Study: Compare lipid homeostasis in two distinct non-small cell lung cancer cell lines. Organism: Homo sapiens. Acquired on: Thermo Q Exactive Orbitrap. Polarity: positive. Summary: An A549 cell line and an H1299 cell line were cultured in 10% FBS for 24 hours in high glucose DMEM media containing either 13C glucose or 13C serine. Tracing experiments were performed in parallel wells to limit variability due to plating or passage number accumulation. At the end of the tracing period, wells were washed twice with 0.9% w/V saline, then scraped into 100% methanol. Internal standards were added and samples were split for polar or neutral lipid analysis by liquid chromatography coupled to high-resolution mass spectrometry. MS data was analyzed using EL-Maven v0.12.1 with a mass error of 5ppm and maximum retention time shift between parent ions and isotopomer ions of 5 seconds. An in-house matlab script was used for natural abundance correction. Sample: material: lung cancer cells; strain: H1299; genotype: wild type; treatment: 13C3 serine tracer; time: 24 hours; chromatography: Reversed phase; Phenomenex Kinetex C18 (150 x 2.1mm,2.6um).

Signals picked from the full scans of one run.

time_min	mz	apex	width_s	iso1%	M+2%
13.51	1472.0499	5.5e5	4	115	63
13.51	906.5981	3.4e5	4	-	-
13.51	1559.1236	3.4e5	4	65	-
13.51	863.6224	2.8e5	5	-	-
13.51	1180.8391	2.7e5	7	-	-
13.51	589.4179	2.2e5	3	-	-
13.51	512.4718	1.7e5	5	-	-
13.52	583.5082	1.2e6	4	43	-
13.52	1177.8303	8.9e5	8	-	-
13.52	814.5726	7.1e5	4	-	-
13.52	659.5974	7.0e5	10	46	-
13.52	1490.9069	3.8e5	3	-	-
13.52	706.5118	3.8e5	5	-	-
13.52	756.5900	3.0e5	3	-	-
13.52	765.6720	2.5e5	4	-	-
13.52	745.9566	2.4e5	2	130	-
13.52	1492.0686	1.9e5	3	-	-
13.52	841.5752	1.8e5	5	-	-
13.53	1577.1725	2.7e5	3	-	-
13.54	1468.9251	1.3e6	5	81	73
13.54	871.6163	6.5e5	7	-	-
13.54	1534.1674	3.3e5	3	-	-
13.54	1644.1962	2.5e5	3	-	-
13.54	550.2173	2.4e5	4	-	-
13.55	725.9605	1.3e6	5	91	-
13.55	552.5616	1.1e6	4	-	-
13.55	1526.1529	8.6e5	6	88	-
13.55	570.5723	7.6e5	5	-	-
13.55	795.6300	6.6e5	5	-	-
13.55	669.3342	6.3e5	4	-	-
13.55	1620.1924	5.7e5	5	73	-
13.55	593.5606	5.3e5	3	-	-
13.55	757.6218	5.0e5	5	-	-
13.55	738.5433	3.8e5	3	-	-
13.55	936.6609	3.7e5	3	-	-
13.55	714.5866	3.7e5	9	-	-
13.55	650.6444	3.5e5	3	-	-
13.55	1247.8363	3.4e5	4	-	-
13.56	1265.8463	1.3e6	5	82	68
13.56	1534.1206	1.1e6	7	74	52
